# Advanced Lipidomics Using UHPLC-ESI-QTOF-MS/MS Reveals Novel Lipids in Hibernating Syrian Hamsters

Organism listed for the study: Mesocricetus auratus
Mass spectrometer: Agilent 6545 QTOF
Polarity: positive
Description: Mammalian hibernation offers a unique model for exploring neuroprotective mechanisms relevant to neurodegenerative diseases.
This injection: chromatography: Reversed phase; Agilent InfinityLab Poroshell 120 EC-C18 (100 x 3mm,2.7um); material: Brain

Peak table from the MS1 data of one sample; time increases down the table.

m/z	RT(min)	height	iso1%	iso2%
595.588	10.10	1.5e3	-	-
213.009	10.11	4.8e2	-	-
104.992	10.11	4.5e2	-	-
431.392	10.11	4.3e2	-	-
746.560	10.14	1.5e3	-	-
606.554	10.14	1.0e3	-	-
761.506	10.14	5.8e2	-	-
737.555	10.14	4.4e2	-	-
605.550	10.15	1.9e3	-	-
553.369	10.15	5.5e2	-	-
517.416	10.15	5.1e2	-	-
777.602	10.16	1.8e3	-	-
777.646	10.16	7.6e2	63	-
164.128	10.16	7.0e2	-	-
644.493	10.16	4.4e2	-	-
803.612	10.18	5.3e2	-	-
198.993	10.18	4.7e2	-	-
894.520	10.19	6.7e2	70	-
423.336	10.20	8.5e2	-	-
773.626	10.20	5.7e2	-	-
534.524	10.20	4.7e2	-	-
552.535	10.21	6.3e2	-	-
178.124	10.21	5.2e2	-	-
1000.463	10.21	5.1e2	-	-
854.507	10.21	4.7e2	-	-
574.515	10.21	6.1e2	-	-
844.653	10.22	1.4e3	-	-
806.644	10.22	7.2e2	59	-
415.273	10.23	4.3e2	-	-
801.611	10.24	1.5e3	79	-
457.320	10.24	7.3e2	-	-
395.305	10.24	1.1e3	-	-
437.351	10.24	4.9e2	-	-
908.585	10.24	4.6e2	-	-
429.289	10.25	8.3e2	-	-
814.527	10.25	5.9e2	-	-
498.487	10.25	4.6e2	-	-
891.641	10.25	1.3e3	-	-
443.305	10.25	7.7e2	-	-
784.665	10.26	1.1e3	52	-
1016.604	10.26	6.5e2	-	-
828.612	10.26	4.8e2	-	-
409.320	10.26	1.0e3	-	-
167.154	10.26	4.6e2	-	-
403.361	10.27	6.1e2	-	-
935.605	10.28	1.5e3	41	-
343.296	10.29	5.2e2	-	-
746.625	10.30	1.1e3	43	-
790.677	10.30	8.5e2	-	-
892.642	10.30	7.2e2	-	-
104.992	10.32	5.1e2	-	-
101.107	10.33	6.6e2	-	-
624.604	10.33	4.5e2	-	-
754.608	10.33	7.4e2	-	-
513.419	10.34	4.7e2	-	-
104.107	10.34	5.5e2	-	-
403.233	10.34	5.2e2	-	-
167.154	10.35	4.8e2	-	-
294.206	10.35	4.5e2	-	-
140.126	10.36	4.6e2	-	-
628.499	10.37	4.3e2	-	-
812.615	10.38	4.6e2	-	-
214.253	10.38	4.6e2	-	-
813.539	10.39	5.1e2	-	-
796.582	10.40	5.1e2	-	-
435.265	10.41	4.3e2	-	-
198.993	10.45	4.5e2	-	-
178.123	10.45	5.6e2	-	-
924.014	10.46	4.5e2	-	-
377.330	10.48	4.5e2	-	-
188.968	10.49	4.5e2	-	-
794.569	10.49	4.3e2	-	-
644.494	10.49	5.2e2	-	-
155.154	10.50	5.1e2	-	-
343.296	10.51	4.7e2	-	-
104.992	10.52	4.6e2	-	-
164.924	10.52	5.0e2	-	-
151.096	10.52	4.3e2	-	-
766.534	10.53	4.6e2	-	-
162.112	10.55	5.3e2	-	-
164.924	10.55	4.4e2	-	-
551.503	10.58	4.8e2	-	-
104.107	10.58	4.9e2	-	-
223.116	10.60	1.3e3	-	-
802.676	10.61	1.5e3	-	-
112.095	10.62	6.3e2	-	-
790.616	10.62	6.9e2	-	-
313.274	10.62	5.2e2	-	-
188.968	10.62	4.9e2	-	-
803.679	10.63	1.0e3	-	-
605.550	10.63	9.7e2	47	-
151.096	10.63	5.2e2	-	-
926.596	10.64	4.7e2	-	-
824.657	10.64	6.2e2	55	-
658.511	10.64	4.9e2	-	-
789.613	10.65	1.3e3	-	-
148.097	10.66	1.7e3	-	-
742.618	10.67	5.6e2	60	-
850.673	10.67	6.1e2	49	-
829.695	10.68	6.5e2	-	-
104.107	10.68	5.5e2	-	-
764.599	10.68	5.1e2	-	-
167.154	10.68	5.0e2	-	-
112.112	10.69	4.5e2	-	-
828.692	10.70	1.2e3	-	-
178.123	10.71	5.0e2	-	-
832.643	10.71	4.6e2	-	-
636.603	10.72	7.8e2	-	-
230.956	10.76	4.8e2	-	-
165.055	10.77	4.6e2	-	-
745.593	10.77	1.3e3	-	-
777.610	10.80	4.5e2	-	-
832.653	10.81	6.8e2	-	-
797.586	10.81	4.8e2	-	-
190.941	10.82	9.8e2	-	-
571.461	10.82	4.5e2	-	-
796.582	10.83	9.7e2	-	-
104.107	10.83	5.4e2	-	-
377.328	10.84	4.5e2	-	-
752.559	10.84	1.5e3	-	-
722.596	10.85	8.3e2	-	-
742.572	10.85	4.8e2	-	-
513.419	10.85	4.3e2	-	-
676.527	10.87	6.3e2	-	-
500.379	10.87	5.2e2	-	-
399.316	10.87	6.6e2	-	-
313.273	10.91	4.6e2	-	-
360.363	10.91	4.3e2	-	-
816.638	10.92	4.4e2	-	-
120.091	10.94	6.4e2	-	-
238.092	10.94	4.3e2	-	-
182.166	10.95	4.4e2	-	-
106.966	10.96	6.7e2	-	-
511.397	10.96	6.3e2	-	-
820.522	10.98	1.2e3	-	-
798.540	10.99	1.9e3	59	-
812.616	10.99	1.5e3	-	-
778.565	10.99	1.2e3	-	-
815.634	10.99	6.9e2	-	-
814.676	11.00	5.5e2	-	-
780.568	11.00	1.3e3	-	-
821.525	11.00	6.5e2	-	-
836.655	11.00	4.6e2	-	-
836.615	11.01	9.8e2	64	-
796.666	11.03	5.9e2	-	-
100.075	11.03	4.8e2	-	-
834.609	11.03	4.5e2	-	-
104.107	11.05	5.5e2	-	-
813.620	11.06	8.3e2	-	-
663.493	11.07	4.8e2	-	-
770.604	11.07	1.4e3	59	-
658.511	11.08	6.6e2	-	-
333.334	11.08	4.4e2	-	-
435.265	11.08	4.2e2	-	-
808.664	11.09	5.6e2	-	-
733.555	11.11	5.6e2	-	-
786.681	11.13	1.0e3	58	-
658.538	11.14	6.6e2	-	-
937.620	11.14	6.4e2	62	-
732.552	11.14	9.6e2	-	-
828.511	11.15	5.6e2	-	-
198.993	11.15	4.4e2	-	-
1018.620	11.15	4.3e2	-	-
936.617	11.15	1.3e3	-	-
800.618	11.15	6.7e2	-	-
658.530	11.15	6.3e2	-	-
892.653	11.16	1.2e3	46	26
769.591	11.16	1.1e3	-	-
835.681	11.16	1.0e3	45	-
725.528	11.17	1.6e3	-	-
754.574	11.17	4.9e2	-	-
850.590	11.17	4.2e2	-	-
403.233	11.20	5.5e2	-	-
805.579	11.20	5.9e2	-	-
841.649	11.21	4.8e2	-	-
592.565	11.22	6.5e2	-	-
876.613	11.22	1.7e3	58	-
811.589	11.22	9.9e2	-	-
852.571	11.22	5.6e2	-	-
852.621	11.24	5.7e2	-	-
838.534	11.24	4.7e2	-	-
430.292	11.24	4.7e2	-	-
327.201	11.24	4.3e2	-	-
816.588	11.24	9.9e2	47	-
610.577	11.24	8.1e2	-	-
892.608	11.24	7.1e2	-	-
898.596	11.24	5.1e2	-	-
810.586	11.25	2.0e3	-	-
795.574	11.25	1.8e3	35	-
816.552	11.25	9.5e2	46	-
437.351	11.25	7.8e2	-	-
410.323	11.25	5.0e2	-	-
104.992	11.25	5.0e2	-	-
415.274	11.26	5.9e2	-	-
924.015	11.26	4.4e2	-	-
879.589	11.27	4.9e2	-	-
778.574	11.28	8.9e2	52	-
461.286	11.28	7.5e2	-	-
658.511	11.28	6.9e2	45	-
636.592	11.28	6.5e2	-	-
